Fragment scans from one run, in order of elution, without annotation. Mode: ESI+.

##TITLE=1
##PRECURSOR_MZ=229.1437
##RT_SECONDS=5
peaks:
59.0595;12,
64.9773;9,
111.0456;17,
127.0901;74,
128.0794;6,
145.1035;19,
146.9182;19,
151.0688;26,
169.0918;21,
187.1125;7,
187.1416;54,
211.1303;69,
212.1796;15,
229.1404;100

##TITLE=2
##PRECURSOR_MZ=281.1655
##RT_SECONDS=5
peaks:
149.0231;58,
150.0263;81,
151.0282;100,
205.0887;5,
206.0891;11,
207.0916;19,
281.1643;29

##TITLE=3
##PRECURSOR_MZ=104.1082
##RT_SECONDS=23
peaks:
58.0668;76,
59.0739;9,
60.0822;91,
104.1051;100

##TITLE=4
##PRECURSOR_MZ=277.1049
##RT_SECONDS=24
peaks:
112.8961;99,
136.9401;6,
277.1046;100

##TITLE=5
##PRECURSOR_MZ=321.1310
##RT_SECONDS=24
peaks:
112.8950;4,
114.8917;2,
136.9404;2,
138.9374;12,
140.9360;6,
220.9415;6,
222.8977;1,
222.9396;3,
222.9870;13,
223.0263;1,
236.9131;1,
238.9124;4,
246.7811;2,
321.1297;100

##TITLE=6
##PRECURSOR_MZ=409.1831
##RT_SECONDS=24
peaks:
112.8954;13,
114.8928;28,
136.9397;9,
210.8713;4,
212.8700;15,
234.9185;4,
236.9141;2,
308.8491;9,
310.8477;59,
409.1831;100

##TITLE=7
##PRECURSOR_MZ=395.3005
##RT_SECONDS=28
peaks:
104.1079;100,
136.9390;5,
294.9344;4,
296.9283;7,
313.1050;6,
395.3013;26

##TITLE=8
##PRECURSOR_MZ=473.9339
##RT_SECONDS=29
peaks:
88.1133;100,
112.8946;15,
136.9381;12,
180.0573;18,
182.1867;21,
195.9778;42,
234.9180;13,
270.0854;16,
277.0804;14,
292.8747;27,
316.9318;10,
328.1255;11,
391.9233;16,
473.9282;21

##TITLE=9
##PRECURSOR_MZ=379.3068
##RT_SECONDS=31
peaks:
88.1128;30,
114.8922;2,
136.9411;2,
250.0859;2,
292.1991;2,
296.9263;2,
304.2017;4,
334.9254;3,
344.2366;6,
362.1083;2,
362.1258;7,
362.2428;9,
379.3067;100

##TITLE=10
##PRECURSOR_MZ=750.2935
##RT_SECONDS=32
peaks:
364.1199;100,
425.1357;29,
750.2960;23

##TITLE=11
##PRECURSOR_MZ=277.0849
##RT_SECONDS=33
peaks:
94.9291;2,
96.9322;2,
112.8945;7,
139.0056;2,
149.0198;4,
157.0143;3,
157.0484;13,
203.0921;4,
203.1153;2,
217.1202;2,
235.1649;3,
242.1814;2,
260.1638;2,
277.0865;100

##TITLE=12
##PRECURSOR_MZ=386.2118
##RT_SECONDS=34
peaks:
59.0628;8,
326.1635;100,
386.2138;60

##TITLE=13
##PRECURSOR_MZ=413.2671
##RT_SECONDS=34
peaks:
88.1130;32,
378.2065;2,
396.2267;15,
413.2673;100

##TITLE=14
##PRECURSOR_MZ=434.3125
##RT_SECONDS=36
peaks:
59.0633;17,
119.0862;3,
120.0885;1,
135.0816;1,
136.0821;1,
376.2581;3,
417.2166;11,
434.3128;100

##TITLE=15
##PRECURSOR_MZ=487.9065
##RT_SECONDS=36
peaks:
58.0679;4,
140.1453;6,
263.7295;3,
300.2785;54,
321.2785;3,
321.2907;3,
348.2906;5,
376.2613;27,
414.2145;6,
460.4148;34,
487.9026;100

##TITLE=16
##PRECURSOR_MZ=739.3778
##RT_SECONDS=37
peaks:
414.2152;100,
425.1350;13,
739.3709;18

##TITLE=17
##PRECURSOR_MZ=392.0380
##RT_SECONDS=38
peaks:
149.0259;35,
150.0260;19,
167.0332;11,
279.1506;5,
280.1679;5,
332.2133;5,
358.2610;5,
374.2415;9,
375.2427;14,
376.2601;100

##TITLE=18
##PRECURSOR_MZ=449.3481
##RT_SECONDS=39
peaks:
74.0985;14,
302.1860;1,
376.2618;12,
449.3504;100

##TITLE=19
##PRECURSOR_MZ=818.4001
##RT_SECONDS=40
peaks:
119.0848;10,
281.1345;7,
387.1821;30,
404.2101;23,
415.2101;100,
432.2403;55,
633.5724;11,
633.6033;10,
818.4020;25

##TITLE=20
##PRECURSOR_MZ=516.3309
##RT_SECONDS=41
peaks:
101.0725;3,
101.1082;5,
102.0940;1,
102.1290;31,
119.0857;1,
141.1423;3,
396.1418;1,
416.2217;5,
516.3301;100

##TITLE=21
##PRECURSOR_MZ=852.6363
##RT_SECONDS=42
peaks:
437.1924;14,
438.1981;16,
477.3791;100,
852.6362;14

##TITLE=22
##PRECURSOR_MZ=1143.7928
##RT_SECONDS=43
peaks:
376.2599;53,
393.2853;92,
751.5145;27,
768.5345;100,
1143.7892;13

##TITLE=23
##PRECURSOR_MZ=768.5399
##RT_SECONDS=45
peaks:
376.2602;100,
393.2845;67,
454.1696;4,
751.5162;7,
768.5422;32

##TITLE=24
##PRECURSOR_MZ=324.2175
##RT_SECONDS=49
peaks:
145.1027;17,
147.1136;14,
149.0227;90,
205.0845;16,
217.1263;15,
230.2488;35,
243.2153;15,
261.2253;45,
271.2114;27,
279.1597;75,
289.2225;100,
306.2477;12,
307.2395;37,
307.2630;14

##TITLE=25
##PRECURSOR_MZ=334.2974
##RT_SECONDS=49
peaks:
88.0741;1,
132.1019;1,
162.1133;1,
242.2467;13,
254.2473;2,
257.1710;1,
285.1642;1,
285.2040;1,
286.2782;5,
299.2177;2,
316.2823;1,
317.2113;3,
317.2818;1,
334.2941;100

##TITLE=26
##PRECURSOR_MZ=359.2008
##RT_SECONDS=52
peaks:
58.0685;9,
59.0611;29,
256.9687;21,
257.9677;23,
257.9880;12,
286.2489;24,
298.9531;13,
301.1477;38,
302.2864;56,
341.1846;11,
341.2145;50,
342.0977;100,
342.1607;14,
343.1562;14

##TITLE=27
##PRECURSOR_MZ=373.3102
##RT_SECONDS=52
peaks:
59.0615;26,
59.0680;10,
88.1130;13,
98.0979;8,
263.2332;11,
296.2655;9,
297.2502;18,
315.2725;19,
328.1551;25,
355.2923;30,
356.1067;31,
356.1250;20,
356.2019;7,
356.2412;100

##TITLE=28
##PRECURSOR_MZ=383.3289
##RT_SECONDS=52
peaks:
81.0721;2,
169.1017;1,
251.1812;1,
301.1401;23,
365.3156;2,
383.3303;100

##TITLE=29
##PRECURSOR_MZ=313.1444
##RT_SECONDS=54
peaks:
91.0556;70,
121.0255;5,
149.0228;100,
149.0613;8,
205.0842;31,
212.1126;5,
224.1560;4,
239.0731;6,
278.2438;8,
296.2180;7,
313.1462;60

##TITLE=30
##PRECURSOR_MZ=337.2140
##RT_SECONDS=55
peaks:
59.0628;79,
279.0932;6,
319.2455;3,
337.2176;100

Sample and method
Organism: Mus musculus
Sample: treatment: high-fat diet plus streptozotocin; strain: C57BL/6; material: dorsal root ganglia; time: 16 weeks of age
Study: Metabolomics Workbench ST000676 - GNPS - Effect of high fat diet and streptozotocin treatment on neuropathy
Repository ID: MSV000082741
